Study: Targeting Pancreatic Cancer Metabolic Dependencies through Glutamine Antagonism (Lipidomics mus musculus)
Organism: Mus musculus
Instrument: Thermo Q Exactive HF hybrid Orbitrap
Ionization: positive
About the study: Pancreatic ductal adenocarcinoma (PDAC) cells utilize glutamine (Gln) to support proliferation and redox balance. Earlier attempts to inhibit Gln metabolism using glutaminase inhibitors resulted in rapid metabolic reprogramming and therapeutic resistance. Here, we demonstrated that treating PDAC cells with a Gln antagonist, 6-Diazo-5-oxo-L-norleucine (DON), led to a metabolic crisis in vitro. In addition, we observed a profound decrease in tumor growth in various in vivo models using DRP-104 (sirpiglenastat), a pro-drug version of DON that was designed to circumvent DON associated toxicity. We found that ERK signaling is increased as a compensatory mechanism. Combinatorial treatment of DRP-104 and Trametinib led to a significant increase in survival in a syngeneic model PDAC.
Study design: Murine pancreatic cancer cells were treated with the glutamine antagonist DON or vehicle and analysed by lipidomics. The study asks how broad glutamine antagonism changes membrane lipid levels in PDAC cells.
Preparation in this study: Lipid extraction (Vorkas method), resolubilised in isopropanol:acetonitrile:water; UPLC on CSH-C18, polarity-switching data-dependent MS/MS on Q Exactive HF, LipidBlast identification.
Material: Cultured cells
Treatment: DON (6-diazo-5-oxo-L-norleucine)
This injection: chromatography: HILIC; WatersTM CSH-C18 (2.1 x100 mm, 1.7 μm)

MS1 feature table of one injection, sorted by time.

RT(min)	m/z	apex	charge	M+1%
13.95	614.408	7.0e4	1	44
13.95	842.588	6.6e4	-	-
13.95	429.368	6.2e4	-	-
13.95	506.403	4.3e4	-	-
13.95	626.215	3.0e4	-	-
13.95	380.279	2.5e4	-	-
13.98	828.658	1.7e5	-	-
13.98	866.540	1.5e5	-	-
13.98	820.620	1.5e5	1	69
13.98	890.584	1.4e5	1	60
13.98	790.642	1.3e5	-	-
13.98	858.596	1.3e5	1	61
13.98	884.567	8.2e4	1	67
13.98	863.634	7.3e4	-	-
13.98	470.420	4.7e4	-	-
13.98	552.196	4.1e4	-	-
13.98	887.542	2.9e4	-	-
13.98	482.405	2.6e4	-	-
13.98	438.379	2.6e4	-	-
13.98	478.372	2.2e4	-	-
13.98	359.240	1.8e4	-	-
14.00	768.553	1.7e5	1	48
14.00	862.631	8.2e4	-	-
14.00	772.524	6.3e4	-	-
14.00	824.615	6.3e4	-	-
14.00	951.517	3.5e4	-	-
14.00	774.253	3.4e4	-	-
14.00	479.392	2.4e4	-	-
14.00	460.472	1.9e4	-	-
14.03	783.609	1.2e5	-	-
14.03	466.431	6.3e4	-	-
14.03	798.561	5.5e4	-	-
14.03	479.326	3.6e4	-	-
14.03	746.507	3.4e4	-	-
14.03	605.550	3.0e4	-	-
14.06	780.587	1.2e5	1	50
14.06	714.543	8.4e4	-	-
14.06	840.587	5.0e4	-	-
14.06	603.439	2.1e4	-	-
14.08	729.562	1.4e5	-	-
14.08	727.546	1.3e5	-	-
14.08	587.464	1.2e5	1	40
14.08	842.623	9.6e4	-	-
14.08	748.525	7.9e4	1	41
14.08	414.269	3.0e4	-	-
14.08	623.536	2.9e4	-	-
14.08	372.100	1.6e4	-	-
14.08	892.556	1.6e4	-	-
14.10	834.598	1.4e5	-	-
14.10	814.622	1.4e5	1	21
14.10	920.579	2.3e4	-	-
14.10	533.190	1.5e4	-	-
14.10	361.234	1.4e4	-	-
14.12	688.527	1.8e5	1	45
14.12	738.543	1.7e5	1	51
14.12	762.502	1.7e5	1	46
14.12	423.264	1.3e5	-	-
14.12	750.587	7.5e4	-	-
14.12	577.518	6.5e4	-	-
14.12	847.479	6.3e4	-	-
14.12	477.368	5.1e4	-	-
14.12	760.525	4.4e4	-	-
14.12	810.656	3.5e4	-	-
14.12	353.266	2.4e4	-	-
14.12	464.373	1.6e4	-	-
14.12	467.434	1.3e4	-	-
14.14	753.562	1.3e5	-	-
14.14	460.363	1.2e5	-	-
14.14	798.601	1.0e5	-	-
14.14	846.657	7.8e4	-	-
14.14	569.384	2.2e4	-	-
14.14	612.164	2.1e4	-	-
14.14	700.234	1.8e4	-	-
14.14	373.098	1.6e4	-	-
14.14	569.525	1.6e4	-	-
14.14	470.332	1.5e4	-	-
14.14	385.226	1.5e4	-	-
14.14	625.237	1.3e4	-	-
14.17	603.534	8.8e4	1	45
14.17	897.494	7.7e4	1	55
14.17	816.551	4.8e4	-	-
14.17	613.480	3.8e4	1	47
14.17	564.429	3.4e4	-	-
14.17	609.528	3.0e4	-	-
14.17	782.509	2.7e4	-	-
14.17	910.637	2.7e4	-	-
14.17	537.380	2.5e4	-	-
14.17	431.178	2.4e4	-	-
14.17	407.210	2.1e4	-	-
14.17	548.467	2.0e4	-	-
14.17	633.581	2.0e4	-	-
14.17	465.318	1.3e4	-	-
14.19	842.603	1.1e5	1	51
14.19	873.494	9.4e4	1	64
14.19	602.517	4.4e4	-	-
14.19	424.267	4.2e4	-	-
14.19	851.513	3.8e4	-	-
14.19	785.652	2.4e4	-	-
14.19	479.443	1.8e4	-	-
14.19	834.577	1.7e4	-	-
14.19	574.485	1.7e4	-	-
14.22	360.323	2.6e4	-	-
14.22	759.637	2.2e4	-	-
14.22	607.391	2.2e4	-	-
14.22	790.557	1.9e4	-	-
14.22	946.740	1.7e4	-	-
14.22	544.418	1.4e4	-	-
14.24	685.435	1.8e5	1	36
14.24	780.568	1.7e5	1	45
14.24	736.542	8.5e4	1	58
14.24	918.709	7.9e4	1	82
14.24	712.525	6.7e4	-	-
14.24	815.584	5.2e4	-	-
14.24	877.565	5.1e4	-	-
14.24	794.585	4.2e4	-	-
14.24	903.580	3.1e4	-	-
14.24	701.409	3.1e4	-	-
14.24	511.472	2.7e4	-	-
14.24	890.678	2.5e4	-	-
14.24	848.504	2.4e4	-	-
14.24	759.522	2.3e4	-	-
14.24	468.389	1.4e4	-	-
14.26	624.640	9.4e4	1	45
14.26	559.517	8.3e4	1	47
14.26	824.530	7.9e4	1	50
14.26	638.655	7.1e4	-	-
14.26	469.328	5.9e4	-	-
14.26	866.587	5.1e4	-	-
14.26	799.631	4.3e4	-	-
14.26	441.297	3.4e4	-	-
14.26	506.420	2.8e4	-	-
14.26	936.527	2.7e4	-	-
14.26	708.511	2.7e4	1	57
14.26	809.564	2.1e4	-	-
14.26	936.652	1.8e4	-	-
14.26	414.231	1.6e4	-	-
14.28	851.549	1.9e5	1	39
14.28	802.642	1.7e5	1	47
14.28	844.604	1.5e5	1	47
14.28	716.559	1.4e5	1	42
14.28	368.424	9.2e4	-	-
14.28	608.525	7.7e4	-	-
14.28	820.523	6.7e4	-	-
14.28	919.575	5.9e4	-	-
14.28	840.572	4.7e4	1	59
14.28	854.673	3.0e4	-	-
14.28	932.761	2.2e4	-	-
14.28	526.431	1.5e4	-	-
14.31	816.587	1.7e5	-	-
14.31	797.652	1.2e5	-	-
14.31	818.589	1.2e5	1	45
14.31	570.509	8.6e4	-	-
14.31	839.635	8.3e4	1	39
14.31	881.559	6.9e4	1	46
14.31	575.462	3.7e4	-	-
14.31	796.523	3.0e4	-	-
14.33	827.549	1.6e5	1	35
14.33	778.642	1.5e5	-	-
14.33	822.597	1.2e5	1	66
14.33	828.658	5.7e4	1	52
14.36	448.350	9.9e4	1	19
14.36	616.531	4.9e4	-	-
14.36	911.523	3.2e4	-	-
14.36	533.403	2.0e4	-	-
14.39	850.590	1.5e5	1	50
14.39	844.573	1.3e5	1	46
14.39	1074.306	1.3e5	-	-
14.39	826.546	1.3e5	-	-
14.39	1113.333	9.4e4	-	-
14.39	746.969	6.6e4	-	-
14.39	1226.866	5.5e4	-	-
14.39	888.537	5.0e4	-	-
14.39	798.068	4.7e4	-	-
14.39	847.547	3.8e4	-	-
14.39	651.211	3.4e4	-	-
14.39	420.278	3.4e4	-	-
14.39	619.516	3.0e4	-	-
14.39	534.451	2.8e4	-	-
14.39	539.162	2.6e4	-	-
14.39	556.530	1.8e4	-	-
14.39	808.563	1.8e4	-	-
14.39	716.522	1.8e4	-	-
14.39	699.255	1.7e4	-	-
14.39	462.289	1.5e4	-	-
14.41	784.620	1.5e5	1	49
14.41	601.384	1.5e5	1	39
14.41	659.437	1.4e5	1	46
14.41	790.631	1.3e5	-	-
14.41	702.504	6.6e4	1	48
14.41	686.449	4.3e4	1	44
14.41	689.492	4.0e4	-	-
14.41	360.310	3.5e4	-	-
14.41	558.433	2.7e4	-	-
14.41	383.263	2.5e4	-	-
14.41	546.400	2.1e4	-	-
14.41	478.372	2.0e4	-	-
14.41	430.433	1.5e4	-	-
14.41	618.410	1.5e4	-	-
14.43	782.096	1.5e5	2	61
14.43	810.576	1.4e5	1	76
14.43	537.879	1.3e5	-	-
14.43	800.556	8.8e4	-	-
14.43	688.488	5.5e4	-	-
14.43	876.606	5.4e4	1	39
14.43	551.912	4.1e4	-	-
14.43	633.531	2.5e4	-	-
14.43	520.311	2.0e4	-	-
14.43	799.510	1.6e4	-	-
14.46	732.590	8.7e4	1	53
14.46	810.636	8.5e4	-	-
14.46	852.562	7.3e4	-	-
14.46	964.557	3.7e4	-	-
14.48	770.571	1.9e5	1	53
14.48	553.389	1.4e5	1	32
14.48	792.550	5.0e4	-	-
14.48	451.412	3.7e4	-	-
14.48	601.480	2.8e4	-	-
14.48	589.493	2.1e4	-	-
14.50	831.484	1.0e5	-	-
14.50	684.556	1.0e5	-	-
14.50	1265.844	8.4e4	-	-
14.50	561.524	7.7e4	-	-
14.50	613.480	5.2e4	1	55
14.50	596.524	5.1e4	-	-
14.50	632.528	5.0e4	-	-
14.50	826.631	4.4e4	-	-
14.50	591.455	2.8e4	-	-
14.50	351.250	1.3e4	-	-
14.53	796.522	1.5e5	1	38
14.53	834.597	9.7e4	-	-
14.53	618.512	7.1e4	-	-
14.53	758.569	5.8e4	-	-
14.53	822.537	4.3e4	-	-
14.53	740.559	3.4e4	1	61
14.53	800.511	3.3e4	-	-
14.53	548.467	2.0e4	-	-
14.53	479.392	1.9e4	-	-
14.53	916.462	1.8e4	-	-
14.53	729.497	1.4e4	-	-
14.53	550.628	1.3e4	-	-
14.53	708.511	1.2e4	-	-
14.55	772.522	1.4e5	1	46
14.55	800.556	9.6e4	1	52
14.55	521.454	4.9e4	-	-
14.55	499.472	4.8e4	-	-
14.55	857.500	4.5e4	-	-
14.55	481.461	2.7e4	-	-
14.57	649.538	1.4e5	1	28
14.57	597.936	4.2e4	-	-
14.57	529.392	2.4e4	-	-
14.57	599.460	2.2e4	-	-
14.57	555.889	2.0e4	-	-
14.57	848.506	1.7e4	-	-
14.59	525.487	5.5e4	-	-
14.59	644.583	4.0e4	-	-
14.59	547.470	3.8e4	-	-
14.59	609.545	3.2e4	-	-
14.59	668.262	2.5e4	-	-
14.59	395.311	2.2e4	-	-
14.61	563.539	1.8e5	-	-
14.61	784.621	1.1e5	-	-
14.61	754.281	1.1e5	1	61
14.61	355.069	8.8e4	-	-
14.61	742.574	8.1e4	-	-
14.61	618.545	5.8e4	-	-
14.61	1430.091	5.5e4	-	-
14.61	740.265	4.7e4	1	48
14.61	507.477	3.9e4	-	-
14.61	866.596	3.7e4	-	-
14.61	669.177	3.1e4	-	-
14.61	712.234	2.8e4	-	-
14.61	700.234	1.6e4	-	-
14.61	445.452	1.4e4	-	-
14.64	523.472	1.3e5	-	-
14.64	589.555	8.3e4	-	-
14.64	429.088	8.1e4	1	23
14.64	538.161	6.6e4	-	-
14.64	798.538	4.5e4	-	-
14.64	378.248	3.1e4	-	-
14.64	859.515	3.0e4	-	-
14.64	389.292	2.2e4	-	-
14.64	359.240	2.0e4	-	-
14.64	766.553	2.0e4	-	-
14.64	462.342	1.7e4	-	-
14.64	556.441	1.6e4	-	-
14.67	872.684	1.8e5	-	-
14.67	826.571	1.6e5	1	52
14.67	868.557	1.5e5	1	32
14.67	522.597	1.5e5	1	43
14.67	796.584	1.1e5	1	54
14.67	921.591	8.8e4	1	62
14.67	823.606	7.5e4	-	-
14.67	639.496	5.0e4	-	-
14.67	794.584	3.1e4	1	52
14.67	528.498	2.5e4	-	-
14.67	468.389	2.0e4	-	-
14.67	359.028	1.9e4	-	-
14.67	547.400	1.9e4	-	-
14.67	470.456	1.5e4	-	-
14.67	759.522	1.4e4	-	-
14.70	634.540	1.4e5	1	34
14.70	864.647	1.2e5	1	48
14.70	918.628	8.1e4	1	38
14.70	567.498	6.7e4	-	-
14.70	462.361	2.5e4	-	-
14.70	356.335	2.3e4	-	-
14.70	482.405	1.7e4	-	-
14.70	414.231	1.6e4	-	-
14.72	625.551	1.9e5	1	58
14.72	660.556	1.7e5	-	-
14.72	892.612	1.1e5	1	48
14.72	605.454	1.1e5	1	43
14.72	1182.792	2.0e4	-	-
14.72	471.477	1.9e4	-	-
14.74	820.619	8.7e4	1	52
14.74	665.512	7.9e4	-	-
14.77	575.503	1.8e5	1	47
14.77	786.637	1.6e5	1	61
14.77	782.603	1.4e5	1	50
14.77	631.470	1.1e5	1	33
14.77	593.514	3.9e4	-	-
14.77	675.553	3.6e4	-	-
14.77	551.504	3.5e4	-	-
14.77	700.473	3.3e4	-	-
14.77	573.485	2.9e4	1	57
14.77	630.544	2.4e4	-	-
14.77	613.476	2.2e4	-	-
14.77	673.453	1.9e4	-	-
14.77	670.598	1.7e4	-	-
14.79	1147.327	1.3e5	1	89
14.79	1189.352	1.0e5	-	-
14.79	778.573	9.2e4	1	44
14.79	1146.326	9.1e4	-	-
14.79	1187.352	8.6e4	-	-
14.79	572.449	3.2e4	-	-
14.79	517.425	1.9e4	-	-
14.81	822.637	7.4e4	-	-
14.81	776.616	6.0e4	1	53
14.81	862.629	3.6e4	1	71
14.81	704.522	2.6e4	-	-
14.81	492.263	1.8e4	-	-
14.81	716.522	1.7e4	-	-
14.81	521.454	1.4e4	-	-
14.81	1187.747	1.3e4	-	-
14.83	796.621	1.4e5	1	47
14.83	742.575	4.6e4	-	-
14.83	457.461	2.7e4	-	-
14.83	479.443	2.3e4	-	-
14.83	452.415	1.6e4	-	-
14.85	772.585	1.9e5	1	52
14.85	875.511	1.8e5	1	37
14.85	804.632	1.3e5	-	-
14.85	611.609	1.2e5	-	-
14.85	605.550	1.1e5	-	-
14.85	588.533	7.7e4	-	-
14.85	809.650	7.0e4	1	50
14.85	782.650	6.9e4	-	-
14.85	429.430	5.4e4	-	-
14.85	776.557	5.1e4	-	-
14.85	638.608	4.9e4	-	-
14.85	601.519	3.7e4	-	-
14.85	618.546	3.7e4	-	-
14.85	794.566	3.6e4	-	-
14.85	602.519	2.5e4	-	-
14.85	603.462	2.4e4	-	-
14.85	816.548	2.0e4	-	-
14.85	572.361	1.9e4	-	-
14.85	357.066	1.6e4	-	-
14.85	405.347	1.5e4	-	-
14.85	374.326	1.4e4	-	-
14.88	778.616	1.8e5	-	-
14.88	756.634	1.3e5	-	-
14.88	738.541	5.8e4	-	-
14.88	665.263	4.8e4	1	48
14.88	607.210	4.8e4	1	52
14.88	872.637	4.5e4	1	63
14.88	577.480	4.1e4	-	-
14.88	760.524	2.9e4	-	-
14.88	714.588	1.8e4	-	-
14.88	534.452	1.7e4	-	-
14.88	894.624	1.6e4	-	-
14.88	590.426	1.5e4	-	-
14.90	641.511	1.7e5	1	36
14.90	846.620	1.1e5	-	-
14.90	537.165	8.0e4	-	-
14.90	700.566	6.2e4	1	57
14.90	677.583	5.3e4	1	46
14.90	781.593	4.5e4	-	-
14.90	705.524	3.2e4	-	-
14.90	657.486	2.3e4	-	-
14.90	568.530	1.8e4	-	-
14.90	890.585	1.4e4	-	-
14.92	830.648	8.4e4	1	48
14.92	835.666	7.5e4	1	50
14.92	618.582	6.6e4	-	-
14.92	848.652	5.4e4	1	64
14.92	640.564	5.4e4	-	-
14.92	676.636	4.4e4	-	-
14.92	808.666	4.3e4	1	46
14.92	622.588	3.3e4	-	-
